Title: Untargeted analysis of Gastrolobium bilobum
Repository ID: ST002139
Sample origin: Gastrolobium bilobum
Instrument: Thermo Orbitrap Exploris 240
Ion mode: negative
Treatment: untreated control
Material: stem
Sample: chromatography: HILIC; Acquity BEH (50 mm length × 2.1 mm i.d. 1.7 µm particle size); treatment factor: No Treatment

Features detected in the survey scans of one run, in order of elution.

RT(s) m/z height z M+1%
81 447.1509 5.2e5 1 19
81 437.1221 2.5e5 1 20
81 453.1980 6.5e4 - -
81 176.8174 6.2e4 - -
81 442.1569 5.3e4 - -
81 348.8590 7.3e4 - -
81 174.8285 5.2e4 - -
81 161.8757 5.2e4 - -
81 234.7615 5.2e4 - -
81 186.8639 4.6e4 - -
82 143.8652 1.3e5 - -
82 75.0087 1.2e5 - -
82 230.7662 4.5e4 - -
82 336.8588 2.2e5 - -
82 85.0295 6.6e4 - -
82 265.8510 5.6e4 - -
82 245.8947 5.5e4 - -
82 366.8571 1.0e5 - -
82 248.0800 2.9e5 2 27
82 497.1672 9.9e4 - -
82 240.9025 5.4e4 - -
82 191.8551 5.2e5 - -
82 185.8657 2.8e5 - -
82 153.9000 1.2e5 - -
82 251.9297 9.7e4 - -
82 186.9337 9.3e4 - -
82 226.9092 7.5e4 - -
82 219.8454 6.2e4 - -
82 275.8797 5.5e4 - -
82 172.8678 3.5e5 - -
82 224.9086 3.5e5 - -
82 271.0047 2.7e5 - -
82 157.8720 1.4e5 - -
82 171.9864 8.6e4 - -
82 174.8649 7.3e4 - -
82 467.2136 5.8e4 - -
82 237.9050 4.9e4 - -
82 196.8936 4.7e4 - -
82 188.9494 4.6e4 - -
82 239.9003 5.1e5 - -
82 212.8810 4.2e5 1 16
82 249.9292 2.8e5 - -
82 266.9193 2.6e5 - -
82 141.8681 1.8e5 - -
82 261.0253 1.6e5 - -
82 68.9957 1.5e5 - -
82 126.8810 1.4e5 - -
82 300.9266 1.1e5 - -
82 378.8694 7.9e4 - -
82 210.8847 7.9e4 - -
82 264.9212 6.6e4 - -
82 281.9500 6.3e4 - -
82 234.9394 5.8e4 - -
83 232.9390 3.9e5 - -
83 274.9497 1.6e5 - -
83 349.8672 1.5e5 - -
83 178.8152 1.0e5 - -
83 270.9155 9.8e4 - -
83 128.8781 8.8e4 - -
83 293.9402 8.4e4 - -
83 291.9398 7.5e4 - -
83 503.1773 7.4e4 - -
83 197.0068 7.2e4 - -
83 184.9072 6.9e4 - -
83 238.8583 6.7e4 - -
83 154.9963 5.8e4 - -
83 80.0016 5.4e4 - -
83 225.8974 5.0e4 - -
83 163.9289 5.0e4 - -
83 431.2206 4.8e4 - -
83 222.9101 3.4e5 - -
83 441.1979 2.8e5 - -
83 199.8868 2.6e5 - -
83 458.1881 2.2e5 1 17
83 268.9198 2.1e5 - -
83 517.1927 1.6e5 - -
83 431.1691 8.3e4 - -
83 241.0722 8.2e4 - -
83 176.9048 7.5e4 - -
83 543.1696 7.4e4 - -
83 483.2082 7.4e4 - -
83 267.0356 6.8e4 - -
83 184.9928 6.8e4 - -
83 195.8945 6.0e4 - -
83 222.8727 5.5e4 - -
83 227.9367 5.0e4 - -
83 96.0203 5.0e4 - -
83 170.8708 4.8e5 - -
83 465.1536 1.6e5 1 31
83 225.0437 1.1e5 - -
83 271.9213 5.6e4 - -
83 428.8517 5.6e4 - -
83 240.8553 5.3e4 - -
83 168.9809 5.2e4 - -
83 178.9204 5.1e4 - -
83 227.0540 7.3e4 - -
83 262.9760 5.0e4 - -
83 229.8741 4.6e4 - -
83 245.0528 8.5e4 - -
83 220.0323 2.8e5 - -
